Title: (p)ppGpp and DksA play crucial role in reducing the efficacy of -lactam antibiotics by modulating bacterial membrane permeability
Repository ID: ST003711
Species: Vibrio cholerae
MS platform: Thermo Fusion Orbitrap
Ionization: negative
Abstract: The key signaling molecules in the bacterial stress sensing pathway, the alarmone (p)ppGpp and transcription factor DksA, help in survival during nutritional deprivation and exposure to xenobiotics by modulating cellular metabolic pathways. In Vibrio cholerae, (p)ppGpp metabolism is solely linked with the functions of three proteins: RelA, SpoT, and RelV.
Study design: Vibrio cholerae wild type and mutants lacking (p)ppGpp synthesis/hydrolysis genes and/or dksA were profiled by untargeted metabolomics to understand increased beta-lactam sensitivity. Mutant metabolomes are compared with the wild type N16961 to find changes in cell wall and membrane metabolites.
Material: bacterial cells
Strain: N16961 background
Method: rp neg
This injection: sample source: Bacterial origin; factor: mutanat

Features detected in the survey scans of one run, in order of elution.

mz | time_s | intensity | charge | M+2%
216.937 | 249 | 4.2e3 | - | -
98.025 | 251 | 9.3e3 | - | -
199.098 | 251 | 4.3e3 | - | -
140.035 | 251 | 4.2e3 | - | -
479.869 | 251 | 3.8e3 | - | -
324.943 | 251 | 3.6e3 | - | -
131.944 | 251 | 3.1e3 | - | -
222.950 | 251 | 2.7e3 | - | -
511.853 | 253 | 4.4e3 | - | -
349.027 | 254 | 6.7e3 | - | -
208.936 | 254 | 6.7e3 | - | -
442.053 | 256 | 1.4e4 | - | -
201.889 | 256 | 4.6e3 | - | -
370.887 | 256 | 4.5e3 | - | -
325.906 | 256 | 4.2e3 | - | -
190.018 | 258 | 1.0e4 | - | -
269.838 | 258 | 5.1e3 | - | -
90.953 | 258 | 2.6e3 | - | -
628.637 | 260 | 2.5e4 | 2 | -
806.343 | 260 | 2.3e4 | - | -
315.833 | 260 | 2.2e4 | - | -
614.638 | 260 | 2.1e4 | 2 | -
633.613 | 260 | 2.1e4 | - | -
317.830 | 260 | 1.6e4 | - | -
199.805 | 260 | 1.5e4 | - | -
625.629 | 260 | 1.3e4 | - | -
644.101 | 260 | 1.1e4 | - | -
649.143 | 260 | 9.7e3 | - | -
645.627 | 260 | 8.5e3 | 2 | -
664.608 | 260 | 8.5e3 | - | -
608.145 | 260 | 8.3e3 | - | -
153.868 | 260 | 6.0e3 | - | -
419.014 | 260 | 5.8e3 | - | -
158.847 | 260 | 4.9e3 | - | -
261.813 | 260 | 4.3e3 | - | -
402.995 | 260 | 3.2e3 | - | -
595.158 | 262 | 1.2e4 | - | -
468.508 | 262 | 6.0e3 | - | -
174.829 | 262 | 4.4e3 | - | -
161.876 | 262 | 4.2e3 | - | -
160.844 | 262 | 3.7e3 | - | -
264.935 | 262 | 3.3e3 | - | -
671.149 | 263 | 9.6e3 | - | -
173.045 | 263 | 5.4e3 | - | -
125.024 | 263 | 3.3e3 | - | -
291.884 | 263 | 2.9e3 | - | -
308.099 | 263 | 2.6e3 | - | -
100.933 | 265 | 2.7e4 | - | -
426.022 | 265 | 3.7e3 | - | -
176.960 | 265 | 3.4e3 | - | -
110.025 | 265 | 3.3e3 | - | -
123.020 | 265 | 2.7e3 | - | -
584.174 | 267 | 2.9e4 | 2 | -
610.629 | 267 | 1.7e4 | 2 | -
180.034 | 267 | 6.4e3 | - | -
249.964 | 267 | 3.9e3 | - | -
324.943 | 267 | 2.8e3 | - | -
346.162 | 269 | 2.7e4 | - | -
587.666 | 269 | 9.5e3 | - | -
91.235 | 269 | 5.6e3 | - | -
468.054 | 269 | 5.3e3 | - | -
88.988 | 269 | 4.7e3 | - | -
112.040 | 269 | 4.4e3 | - | -
172.098 | 269 | 2.8e3 | - | -
104.954 | 270 | 2.1e4 | - | -
136.863 | 270 | 9.1e3 | - | -
216.937 | 270 | 4.3e3 | - | -
323.900 | 270 | 4.2e3 | - | -
403.879 | 270 | 4.1e3 | - | -
91.054 | 270 | 3.1e3 | - | -
156.030 | 270 | 2.3e3 | - | -
282.941 | 272 | 4.7e3 | - | -
365.889 | 272 | 4.7e3 | - | -
94.995 | 272 | 4.2e3 | - | -
288.937 | 272 | 3.7e3 | - | -
363.876 | 272 | 3.3e3 | - | -
281.854 | 272 | 2.7e3 | - | -
146.932 | 272 | 2.7e3 | - | -
470.563 | 274 | 2.7e4 | 2 | -
409.006 | 274 | 1.6e4 | - | -
91.014 | 274 | 1.5e4 | - | -
280.938 | 274 | 5.4e3 | - | -
269.838 | 276 | 5.0e3 | - | -
588.898 | 276 | 4.6e3 | - | -
343.867 | 276 | 3.8e3 | - | -
440.080 | 277 | 1.5e4 | - | -
450.119 | 277 | 7.3e3 | - | -
179.035 | 277 | 6.6e3 | - | -
162.940 | 277 | 3.6e3 | - | -
291.884 | 277 | 3.6e3 | - | -
227.967 | 277 | 3.3e3 | - | -
510.882 | 277 | 3.2e3 | - | -
429.860 | 277 | 2.5e3 | - | -
149.024 | 279 | 5.6e3 | - | -
316.875 | 279 | 4.6e3 | - | -
370.886 | 279 | 4.5e3 | - | -
248.887 | 279 | 4.5e3 | - | -
357.873 | 279 | 4.2e3 | - | -
137.899 | 279 | 3.9e3 | - | -
92.010 | 279 | 3.8e3 | - | -
141.019 | 279 | 3.4e3 | - | -
186.929 | 279 | 3.3e3 | - | -
306.924 | 279 | 2.9e3 | - | -
136.863 | 281 | 6.4e3 | - | -
530.866 | 281 | 3.9e3 | - | -
385.874 | 281 | 3.6e3 | - | -
112.004 | 281 | 3.3e3 | - | -
118.992 | 281 | 2.9e3 | - | -
602.672 | 283 | 1.2e4 | - | -
330.899 | 283 | 5.0e3 | - | -
819.020 | 283 | 4.4e3 | - | -
198.936 | 283 | 4.3e3 | - | -
174.829 | 285 | 5.4e3 | - | -
222.950 | 285 | 4.5e3 | - | -
271.835 | 285 | 4.4e3 | - | -
204.925 | 285 | 3.5e3 | - | -
319.828 | 285 | 3.4e3 | - | -
438.874 | 285 | 3.3e3 | - | -
235.909 | 285 | 3.2e3 | - | -
258.146 | 286 | 1.0e4 | - | -
349.099 | 286 | 6.5e3 | - | -
344.108 | 286 | 5.8e3 | - | -
546.076 | 286 | 5.2e3 | - | -
191.014 | 286 | 4.3e3 | - | -
263.956 | 286 | 4.2e3 | - | -
220.147 | 286 | 4.2e3 | - | -
468.897 | 286 | 3.0e3 | - | -
561.540 | 288 | 2.5e4 | - | -
208.937 | 288 | 8.6e3 | - | -
136.863 | 288 | 7.3e3 | - | -
91.235 | 288 | 7.1e3 | - | -
90.773 | 288 | 6.1e3 | - | -
233.861 | 288 | 4.9e3 | - | -
507.876 | 288 | 4.7e3 | - | -
412.899 | 288 | 3.9e3 | - | -
349.912 | 288 | 3.8e3 | - | -
327.118 | 290 | 1.5e4 | - | -
562.042 | 290 | 7.6e3 | - | -
462.879 | 290 | 7.0e3 | - | -
436.877 | 290 | 4.1e3 | - | -
182.900 | 290 | 3.3e3 | - | -
472.103 | 292 | 2.5e4 | - | -
245.114 | 292 | 8.7e3 | - | -
332.922 | 292 | 5.5e3 | - | -
110.976 | 292 | 3.3e3 | - | -
587.997 | 293 | 7.3e3 | - | -
176.960 | 293 | 4.7e3 | - | -
193.035 | 295 | 5.9e3 | - | -
169.834 | 295 | 4.8e3 | - | -
267.010 | 295 | 3.5e3 | - | -
302.991 | 295 | 3.4e3 | - | -
215.129 | 295 | 3.1e3 | - | -
170.833 | 297 | 2.6e4 | - | -
195.811 | 297 | 2.2e4 | - | -
163.038 | 297 | 2.1e4 | - | -
172.830 | 297 | 1.4e4 | - | -
197.852 | 297 | 8.5e3 | - | -
172.832 | 297 | 5.6e3 | - | -
123.009 | 299 | 7.6e3 | - | -
195.855 | 299 | 7.6e3 | - | -
169.051 | 299 | 5.0e3 | - | -
136.863 | 300 | 7.8e3 | - | -
174.829 | 300 | 6.0e3 | - | -
122.894 | 300 | 3.9e3 | - | -
193.952 | 300 | 3.8e3 | - | -
282.841 | 300 | 3.5e3 | - | -
148.919 | 302 | 7.2e3 | - | -
296.891 | 302 | 5.6e3 | - | -
163.847 | 302 | 4.1e3 | - | -
249.905 | 302 | 4.0e3 | - | -
118.932 | 302 | 3.2e3 | - | -
152.035 | 302 | 2.9e3 | - | -
258.916 | 304 | 1.9e4 | - | -
201.889 | 304 | 6.3e3 | - | -
582.881 | 304 | 5.6e3 | - | -
440.889 | 304 | 4.8e3 | - | -
88.012 | 304 | 3.2e3 | - | -
454.032 | 306 | 1.4e4 | - | -
325.862 | 306 | 1.3e4 | - | -
142.975 | 306 | 3.5e3 | - | -
365.849 | 306 | 3.4e3 | - | -
176.039 | 308 | 2.9e4 | - | -
477.060 | 308 | 2.5e4 | - | -
528.057 | 308 | 2.4e4 | - | -
454.053 | 308 | 1.7e4 | - | -
323.089 | 308 | 1.6e4 | - | -
90.995 | 308 | 9.6e3 | - | -
545.048 | 308 | 9.4e3 | - | -
224.999 | 308 | 4.4e3 | - | -
179.981 | 308 | 3.3e3 | - | -
488.829 | 308 | 3.0e3 | - | -
129.056 | 309 | 2.8e4 | - | -
146.046 | 309 | 4.9e3 | - | -
269.212 | 309 | 4.1e3 | - | -
88.988 | 309 | 3.3e3 | - | -
306.938 | 311 | 1.6e4 | - | -
227.140 | 311 | 1.4e4 | - | -
91.235 | 311 | 7.4e3 | - | -
135.031 | 311 | 4.5e3 | - | -
254.990 | 311 | 3.9e3 | - | -
259.023 | 311 | 2.8e3 | - | -
150.999 | 313 | 4.1e3 | - | -
85.029 | 313 | 3.3e3 | - | -
226.966 | 315 | 2.3e4 | - | -
136.863 | 315 | 7.4e3 | - | -
124.040 | 315 | 5.6e3 | - | -
73.029 | 315 | 4.4e3 | - | -
297.901 | 315 | 3.8e3 | - | -
224.909 | 315 | 3.1e3 | - | -
750.210 | 316 | 2.0e4 | - | -
403.556 | 316 | 1.6e4 | 2 | -
300.193 | 316 | 8.3e3 | - | -
772.193 | 316 | 7.5e3 | - | -
90.952 | 316 | 3.2e3 | - | -
130.944 | 318 | 3.0e4 | - | -
920.375 | 318 | 1.9e4 | - | -
91.014 | 318 | 1.5e4 | - | -
208.937 | 318 | 9.4e3 | - | -
430.012 | 318 | 7.1e3 | - | -
400.909 | 318 | 5.2e3 | - | -
146.987 | 318 | 4.0e3 | - | -
141.019 | 318 | 3.5e3 | - | -
343.867 | 318 | 3.0e3 | - | -
192.993 | 320 | 7.8e3 | - | -
167.033 | 320 | 6.9e3 | - | -
91.235 | 320 | 6.8e3 | - | -
565.048 | 320 | 4.3e3 | - | -
155.035 | 320 | 4.0e3 | - | -
271.835 | 320 | 4.0e3 | - | -
306.924 | 320 | 3.8e3 | - | -
357.873 | 320 | 3.7e3 | - | -
203.886 | 320 | 3.3e3 | - | -
125.024 | 320 | 3.3e3 | - | -
424.818 | 320 | 3.1e3 | - | -
146.923 | 322 | 1.6e4 | - | -
196.011 | 322 | 7.5e3 | - | -
139.040 | 322 | 7.0e3 | - | -
433.837 | 322 | 4.0e3 | - | -
123.946 | 322 | 3.0e3 | - | -
117.019 | 324 | 3.2e4 | - | -
132.868 | 324 | 2.6e4 | - | -
174.829 | 324 | 5.6e3 | - | -
101.934 | 324 | 4.9e3 | - | -
456.879 | 324 | 4.4e3 | - | -
207.976 | 324 | 4.3e3 | - | -
191.014 | 324 | 4.2e3 | - | -
349.912 | 324 | 3.8e3 | - | -
230.900 | 324 | 3.5e3 | - | -
201.113 | 324 | 3.4e3 | - | -
92.008 | 325 | 1.1e4 | - | -
438.874 | 325 | 4.5e3 | - | -
403.879 | 325 | 4.1e3 | - | -
90.774 | 325 | 3.6e3 | - | -
528.843 | 325 | 3.3e3 | - | -
123.020 | 325 | 3.2e3 | - | -
456.862 | 325 | 3.1e3 | - | -
197.963 | 327 | 2.7e4 | - | -
227.104 | 327 | 1.7e4 | - | -
193.952 | 327 | 3.6e3 | - | -
140.035 | 327 | 3.5e3 | - | -
377.006 | 327 | 3.3e3 | - | -
91.014 | 329 | 1.5e4 | - | -
327.859 | 329 | 6.6e3 | - | -
479.869 | 329 | 5.3e3 | - | -
507.876 | 329 | 4.9e3 | - | -
262.912 | 329 | 4.8e3 | - | -
85.029 | 329 | 3.8e3 | - | -
185.118 | 329 | 3.6e3 | - | -
263.956 | 329 | 3.4e3 | - | -
96.969 | 331 | 3.0e4 | - | -
90.993 | 331 | 1.7e4 | - | -
515.247 | 331 | 5.5e3 | - | -
179.035 | 331 | 5.2e3 | - | -
384.042 | 331 | 4.8e3 | - | -
228.903 | 331 | 4.5e3 | - | -
334.997 | 331 | 4.0e3 | - | -
588.656 | 331 | 3.9e3 | - | -
148.939 | 331 | 3.7e3 | - | -
128.017 | 332 | 2.5e4 | - | -
748.194 | 332 | 7.6e3 | - | -
90.773 | 332 | 7.1e3 | - | -
91.235 | 332 | 7.0e3 | - | -
316.152 | 332 | 6.3e3 | - | -
219.088 | 332 | 4.9e3 | - | -
169.834 | 332 | 3.7e3 | - | -
269.838 | 332 | 3.6e3 | - | -
83.050 | 332 | 3.4e3 | - | -
158.046 | 332 | 3.2e3 | - | -
267.010 | 332 | 3.0e3 | - | -
558.055 | 334 | 2.3e4 | - | -
230.956 | 334 | 2.2e4 | - | -
149.024 | 334 | 4.9e3 | - | -
233.861 | 334 | 3.9e3 | - | -
199.061 | 334 | 3.7e3 | - | -
132.030 | 334 | 2.7e3 | - | -
100.933 | 336 | 3.1e4 | - | -
275.906 | 336 | 8.8e3 | - | -
460.856 | 336 | 7.0e3 | - | -
159.986 | 336 | 3.9e3 | - | -
342.088 | 338 | 2.7e4 | - | -
297.017 | 338 | 8.8e3 | - | -
172.007 | 338 | 8.3e3 | - | -
196.005 | 338 | 5.9e3 | - | -
387.876 | 338 | 4.5e3 | - | -
149.003 | 338 | 3.2e3 | - | -
255.233 | 338 | 3.2e3 | - | -
121.944 | 340 | 2.5e4 | - | -
219.952 | 340 | 7.2e3 | - | -
187.018 | 340 | 5.4e3 | - | -
248.887 | 340 | 4.3e3 | - | -
617.226 | 340 | 4.2e3 | - | -
388.874 | 340 | 3.8e3 | - | -
270.971 | 340 | 3.7e3 | - | -
360.178 | 341 | 1.9e4 | - | -
211.918 | 341 | 8.0e3 | - | -
548.874 | 341 | 4.6e3 | - | -
147.970 | 341 | 4.3e3 | - | -
110.976 | 341 | 3.7e3 | - | -
201.077 | 341 | 2.5e3 | - | -
174.829 | 343 | 5.2e3 | - | -
228.963 | 343 | 4.9e3 | - | -
324.943 | 343 | 4.3e3 | - | -
193.952 | 343 | 4.3e3 | - | -
126.979 | 343 | 4.2e3 | - | -
576.864 | 343 | 4.1e3 | - | -
191.020 | 343 | 4.0e3 | - | -
263.956 | 343 | 4.0e3 | - | -
158.082 | 345 | 2.0e4 | - | -
114.990 | 345 | 9.6e3 | - | -
480.887 | 345 | 4.1e3 | - | -
361.872 | 345 | 3.8e3 | - | -
134.988 | 345 | 3.7e3 | - | -
234.912 | 345 | 3.3e3 | - | -
168.949 | 345 | 2.7e3 | - | -
100.933 | 347 | 2.9e4 | - | -
303.896 | 347 | 3.7e3 | - | -
565.048 | 347 | 3.7e3 | - | -
132.868 | 349 | 2.5e4 | - | -
790.067 | 349 | 2.4e4 | - | -
394.530 | 349 | 1.7e4 | - | -
808.078 | 349 | 1.6e4 | - | -
175.097 | 349 | 9.5e3 | - | -
136.863 | 349 | 7.7e3 | - | -
223.963 | 349 | 4.7e3 | - | -
124.040 | 349 | 4.5e3 | - | -
144.943 | 349 | 4.4e3 | - | -
244.986 | 349 | 4.2e3 | - | -
224.909 | 349 | 3.8e3 | - | -
199.887 | 349 | 3.7e3 | - | -
222.950 | 349 | 3.6e3 | - | -
215.129 | 349 | 3.3e3 | - | -
88.988 | 349 | 3.2e3 | - | -
123.946 | 349 | 3.1e3 | - | -
130.944 | 350 | 3.0e4 | - | -
184.916 | 350 | 6.7e3 | - | -
377.005 | 350 | 3.3e3 | - | -
343.894 | 352 | 7.5e3 | - | -
185.118 | 352 | 3.4e3 | - | -
128.959 | 354 | 2.8e4 | - | -
163.929 | 354 | 4.7e3 | - | -
150.947 | 354 | 3.1e3 | - | -
511.793 | 354 | 3.0e3 | - | -
273.034 | 356 | 7.5e3 | - | -
388.874 | 356 | 4.5e3 | - | -
524.849 | 356 | 4.2e3 | - | -
365.849 | 356 | 3.4e3 | - | -
390.881 | 356 | 2.8e3 | - | -
485.887 | 356 | 2.6e3 | - | -
84.991 | 356 | 2.5e3 | - | -
91.014 | 357 | 1.5e4 | - | -
338.111 | 357 | 1.2e4 | - | -
228.903 | 357 | 4.8e3 | - | -
307.896 | 357 | 4.2e3 | - | -
428.871 | 357 | 3.2e3 | - | -
164.035 | 357 | 3.1e3 | - | -
199.061 | 357 | 2.8e3 | - | -
182.897 | 359 | 5.1e3 | - | -
508.877 | 359 | 4.2e3 | - | -
521.855 | 359 | 3.8e3 | - | -
547.857 | 359 | 3.8e3 | - | -
127.076 | 359 | 3.0e3 | - | -
134.047 | 361 | 3.4e4 | - | -
269.067 | 361 | 2.2e4 | - | -
259.130 | 361 | 2.2e4 | - | -
225.927 | 361 | 8.8e3 | - | -
91.235 | 361 | 8.3e3 | - | -
232.119 | 361 | 6.7e3 | - | -
233.004 | 361 | 4.1e3 | - | -
169.051 | 361 | 4.0e3 | - | -
125.035 | 361 | 3.4e3 | - | -
241.899 | 361 | 2.4e3 | - | -
139.076 | 363 | 2.5e4 | - | -
133.014 | 363 | 5.4e3 | - | -
289.934 | 364 | 4.1e3 | - | -
403.879 | 364 | 3.4e3 | - | -
237.908 | 364 | 3.1e3 | - | -
168.836 | 366 | 1.9e4 | - | -
140.986 | 366 | 1.6e4 | - | -
177.957 | 366 | 1.2e4 | - | -
177.040 | 366 | 4.3e3 | - | -
